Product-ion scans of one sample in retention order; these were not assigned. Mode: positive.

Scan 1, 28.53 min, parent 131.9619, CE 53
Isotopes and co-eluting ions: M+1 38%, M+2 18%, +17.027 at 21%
large, > 30 %: 62.929,121.966. medium, 5–30 %: 86.096,103.956. small, ≤ 5 %: 64.927,80.940,88.076,89.940,91.938,107.951,109.949.

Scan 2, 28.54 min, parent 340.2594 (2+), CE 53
large, > 30 %: 100.112,182.154,210.149,227.175,276.728,277.229,340.259,343.307. medium, 5–30 %: 55.054,82.065,83.086,111.044,128.071,163.644,209.165,213.178,331.254,452.359.

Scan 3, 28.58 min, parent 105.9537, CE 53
large, > 30 %: 64.927. medium, 5–30 %: 70.065,88.076. small, ≤ 5 %: 62.929,105.954.

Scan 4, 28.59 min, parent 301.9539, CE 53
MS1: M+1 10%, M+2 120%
large, > 30 %: 74.096. medium, 5–30 %: 62.929,75.100,242.881. small, ≤ 5 %: 64.927,72.081,100.112,121.967,144.982,177.046,189.882,219.865,228.179,228.865,274.944,278.814.

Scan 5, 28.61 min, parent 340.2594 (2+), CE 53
large, > 30 %: 100.112,210.149,227.175,276.728,340.259,343.307. medium, 5–30 %: 55.054,82.065,83.086,111.044,163.644,182.154,209.165,213.178,277.229,326.281,331.254,452.359.

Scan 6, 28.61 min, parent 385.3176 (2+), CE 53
large, > 30 %: 100.112,209.165,210.149,340.259,340.761,679.511,680.514. medium, 5–30 %: 55.055,83.086,111.044,182.154,212.095,227.176,276.728,326.279,343.306,452.359,681.515.

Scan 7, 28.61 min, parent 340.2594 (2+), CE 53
large, > 30 %: 100.112,210.149,227.175,276.728,340.259,343.307. medium, 5–30 %: 82.065,83.086,111.044,128.071,182.154,209.165,213.178,277.229,326.281,331.254,331.756,452.359.

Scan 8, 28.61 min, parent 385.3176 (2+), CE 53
large, > 30 %: 55.054,100.112,210.149,340.260,679.512,680.514. medium, 5–30 %: 83.086,128.071,182.154,209.165,212.094,227.174,326.280,337.213,340.761,343.307,369.239,387.247.

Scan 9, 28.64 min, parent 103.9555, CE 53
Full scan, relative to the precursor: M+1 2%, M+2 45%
large, > 30 %: 62.929. small, ≤ 5 %: 103.956.

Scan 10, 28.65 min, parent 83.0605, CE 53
large, > 30 %: 83.061. medium, 5–30 %: 54.995,56.050,79.266.

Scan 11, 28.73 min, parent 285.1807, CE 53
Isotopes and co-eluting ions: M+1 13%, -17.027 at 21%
large, > 30 %: 59.060,60.081,62.929,64.927,74.096,144.982,161.095,167.977,170.044,171.113,176.120,212.095,227.175,239.138,240.233,241.154,249.185,285.181.

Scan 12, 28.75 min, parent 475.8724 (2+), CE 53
large, > 30 %: 100.112,210.149,453.344,453.845. medium, 5–30 %: 83.086,111.044,182.155,209.165,212.095,227.176,343.308,389.810,444.339,444.840,452.361,454.346,569.471,678.520.

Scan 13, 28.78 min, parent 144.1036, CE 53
large, > 30 %: 62.929,121.966. medium, 5–30 %: 103.956. small, ≤ 5 %: 80.939,131.962.

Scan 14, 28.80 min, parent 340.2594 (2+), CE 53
large, > 30 %: 100.112,182.154,210.149,227.175,276.728,277.229,340.259,343.306,452.359. medium, 5–30 %: 55.054,82.065,83.086,111.044,128.071,209.165,213.178,326.280,331.254.

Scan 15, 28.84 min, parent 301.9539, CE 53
large, > 30 %: 74.096. medium, 5–30 %: 62.929,75.100. small, ≤ 5 %: 64.927,72.081,75.094,92.060,121.966,144.983,177.046,189.882,219.864,227.176,228.179,242.880,274.944,278.815,280.813.

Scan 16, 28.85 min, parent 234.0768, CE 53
large, > 30 %: 62.929,187.883,210.899. medium, 5–30 %: 169.872,192.888. small, ≤ 5 %: 103.956,121.966,151.862,188.887,197.878,211.902,220.894.

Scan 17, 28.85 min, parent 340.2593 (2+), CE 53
large, > 30 %: 100.112,182.154,210.149,227.175,276.728,277.229,340.259,343.306. medium, 5–30 %: 55.054,82.065,83.086,111.044,128.071,209.165,213.178,326.279,331.254,452.360.

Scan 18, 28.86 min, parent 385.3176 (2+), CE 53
large, > 30 %: 100.112,210.149,340.259,340.761,679.511,680.513. medium, 5–30 %: 55.055,83.085,182.154,209.165,212.095,213.178,227.175,276.729,326.280,336.228,343.307,452.359.

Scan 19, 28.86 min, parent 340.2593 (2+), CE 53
large, > 30 %: 100.112,182.154,210.149,227.175,276.728,340.259,343.306. medium, 5–30 %: 82.065,83.086,111.044,128.070,209.165,213.178,277.229,326.279,331.254,452.359,453.357.

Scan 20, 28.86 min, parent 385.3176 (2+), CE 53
large, > 30 %: 55.055,100.112,210.149,340.259,340.761,679.511,680.514. medium, 5–30 %: 83.086,92.058,111.044,182.154,209.165,228.159,276.728,341.262,343.305,369.238,387.248.

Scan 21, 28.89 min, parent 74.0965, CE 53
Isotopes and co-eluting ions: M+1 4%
large, > 30 %: 74.096.

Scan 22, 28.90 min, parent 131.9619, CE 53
large, > 30 %: 62.929,121.966. medium, 5–30 %: 86.096,103.956. small, ≤ 5 %: 64.927,80.940,107.951.

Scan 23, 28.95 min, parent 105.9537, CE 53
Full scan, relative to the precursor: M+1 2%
large, > 30 %: 64.927. small, ≤ 5 %: 62.929,70.065,88.076,105.954.

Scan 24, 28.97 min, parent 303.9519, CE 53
large, > 30 %: 74.096. medium, 5–30 %: 62.929,75.100,187.883,244.878,286.941. small, ≤ 5 %: 64.927,92.058,106.086,121.966,144.983,210.898,215.035,221.863,260.186,263.925,276.942,280.953.

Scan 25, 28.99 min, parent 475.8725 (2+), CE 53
large, > 30 %: 100.112,453.343,453.845. medium, 5–30 %: 83.085,92.060,111.044,182.154,209.165,210.149,212.095,227.175,343.306,389.810,444.337,444.841,454.348,569.477,678.530.

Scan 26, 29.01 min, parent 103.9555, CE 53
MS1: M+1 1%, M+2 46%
large, > 30 %: 62.929. small, ≤ 5 %: 92.058,103.956.

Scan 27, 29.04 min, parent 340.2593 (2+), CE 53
large, > 30 %: 100.112,182.154,210.149,213.178,227.175,276.728,340.259,343.307. medium, 5–30 %: 55.055,83.086,111.044,128.071,163.643,209.165,277.229,326.280,331.254,452.360.

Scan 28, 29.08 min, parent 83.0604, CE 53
large, > 30 %: 83.060. medium, 5–30 %: 52.996,56.050.

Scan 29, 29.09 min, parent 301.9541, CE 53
large, > 30 %: 74.096. medium, 5–30 %: 62.929,75.100,242.880. small, ≤ 5 %: 64.927,72.081,75.094,92.059,121.966,144.983,177.046,219.865,227.175,228.179,228.866,274.944,278.814.

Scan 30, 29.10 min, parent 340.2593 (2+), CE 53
large, > 30 %: 100.112,182.154,210.149,227.175,276.728,340.259,343.306. medium, 5–30 %: 55.054,83.086,111.044,128.071,209.165,213.178,277.229,326.280,331.254,452.359,453.355.

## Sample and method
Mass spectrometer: Thermo Q Exactive Orbitrap
Study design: Ovarian cancer cell lines OVCAR-5 and CaOV3 and their carboplatin-resistant derivatives were compared by untargeted metabolomics to find features of chemoresistance. Media-only controls, extraction blanks and pooled QCs were also run.
Method: MS/MS positive mode
Run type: pooled QC
Run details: material: Cultured cells; chromatography: HILIC; SeQuant ZIC-pHILIC (150 x 4.2 mm, 5 um)
Project: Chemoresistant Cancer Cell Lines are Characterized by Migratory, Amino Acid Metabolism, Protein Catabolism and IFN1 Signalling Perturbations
